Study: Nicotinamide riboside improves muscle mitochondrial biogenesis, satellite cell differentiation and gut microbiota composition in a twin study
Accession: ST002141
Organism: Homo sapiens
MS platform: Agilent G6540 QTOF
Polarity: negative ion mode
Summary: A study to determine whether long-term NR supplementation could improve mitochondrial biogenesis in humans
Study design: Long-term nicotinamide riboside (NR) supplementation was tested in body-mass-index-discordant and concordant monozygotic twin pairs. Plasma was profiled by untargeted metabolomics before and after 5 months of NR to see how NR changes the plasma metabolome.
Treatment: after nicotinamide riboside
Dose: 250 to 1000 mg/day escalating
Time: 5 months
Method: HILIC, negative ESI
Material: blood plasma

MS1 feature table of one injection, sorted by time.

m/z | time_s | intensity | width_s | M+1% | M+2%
889.011 | 93 | 1.3e3 | 5 | - | -
1015.004 | 93 | 1.2e3 | 87 | - | -
865.002 | 94 | 1.3e3 | 6 | - | -
833.003 | 95 | 1.4e3 | 40 | - | -
969.005 | 95 | 1.3e3 | 90 | - | -
913.003 | 95 | 1.2e3 | 43 | - | -
981.005 | 95 | 1.2e3 | 40 | - | -
825.002 | 96 | 1.4e3 | 84 | - | -
684.991 | 96 | 1.5e3 | 5 | - | -
1035.000 | 96 | 1.5e3 | 234 | - | -
286.982 | 97 | 1.5e3 | 6 | - | -
1083.010 | 97 | 1.1e3 | 13 | - | -
266.991 | 98 | 1.1e3 | 19 | - | -
1055.005 | 98 | 1.1e3 | 105 | - | -
364.990 | 99 | 1.4e3 | 5 | - | -
1009.004 | 99 | 1.2e3 | 53 | - | -
945.000 | 100 | 1.2e3 | 26 | - | -
979.002 | 100 | 1.2e3 | 70 | - | -
927.003 | 101 | 1.2e3 | 50 | - | -
252.988 | 101 | 1.1e3 | 5 | - | -
1095.010 | 101 | 1.1e3 | 18 | - | -
320.991 | 103 | 1.4e3 | 5 | - | -
875.004 | 103 | 1.2e3 | 31 | - | -
829.001 | 103 | 1.4e3 | 114 | - | -
955.006 | 103 | 1.1e3 | 26 | - | -
741.002 | 104 | 1.4e3 | 24 | - | -
236.981 | 104 | 1.4e3 | 34 | - | -
977.005 | 104 | 1.3e3 | 23 | - | -
658.991 | 105 | 1.4e3 | 10 | - | -
847.001 | 105 | 1.4e3 | 18 | - | -
975.010 | 105 | 1.1e3 | 5 | - | -
282.999 | 106 | 1.3e3 | 20 | - | -
168.991 | 106 | 1.1e3 | 16 | - | -
793.002 | 106 | 1.5e3 | 30 | - | -
949.002 | 106 | 1.3e3 | 50 | - | -
757.006 | 107 | 1.3e3 | 6 | - | -
935.000 | 107 | 1.4e3 | 37 | - | -
923.004 | 107 | 1.2e3 | 32 | - | -
933.005 | 108 | 1.2e3 | 68 | - | -
951.004 | 108 | 1.1e3 | 34 | - | -
